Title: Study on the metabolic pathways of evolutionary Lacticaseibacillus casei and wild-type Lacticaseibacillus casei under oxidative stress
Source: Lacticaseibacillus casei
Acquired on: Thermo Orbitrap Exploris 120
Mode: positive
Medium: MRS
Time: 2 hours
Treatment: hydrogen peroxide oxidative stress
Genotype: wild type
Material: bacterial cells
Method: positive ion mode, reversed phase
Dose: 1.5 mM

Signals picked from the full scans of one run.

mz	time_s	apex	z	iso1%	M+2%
254.9420	31	8.8e6	-	-	-
102.5527	31	6.6e6	-	-	-
100.0243	31	4.8e6	-	-	-
129.0200	31	3.7e6	-	-	-
84.0375	31	3.6e6	-	-	-
213.6139	31	2.9e6	-	-	-
195.6210	31	2.8e6	2	25	-
71.5295	31	2.5e6	-	-	-
192.9762	31	2.2e6	-	-	-
84.9597	31	1.4e7	-	-	-
257.9771	31	1.0e7	1	13	13
83.5170	31	1.0e7	-	-	-
109.5215	31	9.9e6	-	-	-
94.5468	31	9.8e6	-	-	-
111.0095	31	8.9e6	-	-	-
97.9913	31	8.9e6	-	-	-
295.9685	31	7.8e6	1	23	22
112.9668	31	6.4e6	-	-	-
216.9505	31	4.9e6	1	11	18
82.0191	31	4.5e6	-	-	-
102.5355	31	4.4e6	-	-	-
149.9528	31	4.1e6	-	-	-
99.5311	31	4.1e6	-	-	-
272.9416	31	3.9e6	-	-	-
77.5003	31	3.8e6	-	-	-
216.6318	31	3.4e6	2	30	-
94.5436	31	3.3e6	-	-	-
72.0279	31	3.3e6	-	-	-
142.5895	31	3.1e6	-	-	-
92.5223	31	2.8e6	-	-	-
158.9722	31	2.6e6	-	-	-
246.1323	31	2.6e6	2	23	-
70.5143	31	2.6e6	-	-	-
90.0282	31	2.1e6	-	-	-
138.5107	31	2.1e6	-	-	-
72.0808	31	2.0e6	-	-	-
138.0661	31	2.0e6	-	-	-
270.9195	31	9.7e6	-	-	-
91.0275	31	9.2e6	-	-	-
143.9968	31	7.7e6	-	-	-
280.9931	31	6.8e6	1	19	-
103.1230	31	6.3e6	-	-	-
75.0323	31	5.5e6	-	-	-
198.9400	31	5.3e6	1	11	-
272.9524	31	5.3e6	1	21	16
214.9175	31	3.8e6	-	-	-
169.0458	31	3.5e6	-	-	-
110.5415	31	3.4e6	-	-	-
131.0815	31	2.5e6	-	-	-
263.9331	31	2.4e6	-	-	-
95.5455	31	2.3e6	-	-	-
200.1029	31	2.2e6	-	-	-
130.4919	31	2.1e6	-	-	-
111.0391	31	2.0e6	-	-	-
229.8930	31	1.9e6	-	-	-
84.0807	32	1.3e7	1	13	-
86.0964	32	9.9e6	1	8	-
102.5707	32	9.5e6	-	-	-
255.9446	32	8.5e6	-	-	-
126.9896	32	4.1e6	-	-	-
190.9793	32	4.0e6	-	-	-
89.5098	32	3.4e6	-	-	-
133.5842	32	3.2e6	-	-	-
124.5839	32	2.9e6	-	-	-
138.0893	32	2.8e6	-	-	-
181.5997	32	2.8e6	-	-	-
182.9023	32	2.6e6	-	-	-
124.0863	32	2.5e6	-	-	-
278.1348	32	2.4e6	-	-	-
138.5814	32	2.0e6	-	-	-
79.0179	32	1.2e7	-	-	-
265.1757	32	8.5e6	1	16	-
234.1448	32	6.3e6	-	-	-
175.0896	32	2.6e6	-	-	-
146.0866	32	2.3e6	-	-	-
153.0946	32	2.2e6	-	-	-
115.5786	32	2.2e6	-	-	-
117.5760	32	2.1e6	-	-	-
181.6053	32	2.0e6	-	-	-
218.1499	32	1.2e7	1	12	-
116.0706	32	1.2e7	-	-	-
213.0982	32	9.8e6	1	8	-
121.0684	32	7.7e6	-	-	-
276.1554	32	5.9e6	-	-	-
248.1605	32	5.7e6	1	14	-
227.1138	32	5.2e6	-	-	-
114.0606	32	4.9e6	-	-	-
109.5786	32	4.8e6	-	-	-
129.1023	32	4.2e6	-	-	-
261.1557	32	4.0e6	1	13	-
129.5761	32	4.0e6	-	-	-
212.1030	32	3.6e6	-	-	-
275.1714	32	3.5e6	-	-	-
262.1400	32	3.4e6	-	-	-
168.0817	32	2.8e6	-	-	-
148.1102	32	2.6e6	-	-	-
262.1506	32	2.4e6	-	-	-
333.1769	32	2.3e6	-	-	-
257.1245	32	2.1e6	-	-	-
203.2230	32	1.5e7	-	-	-
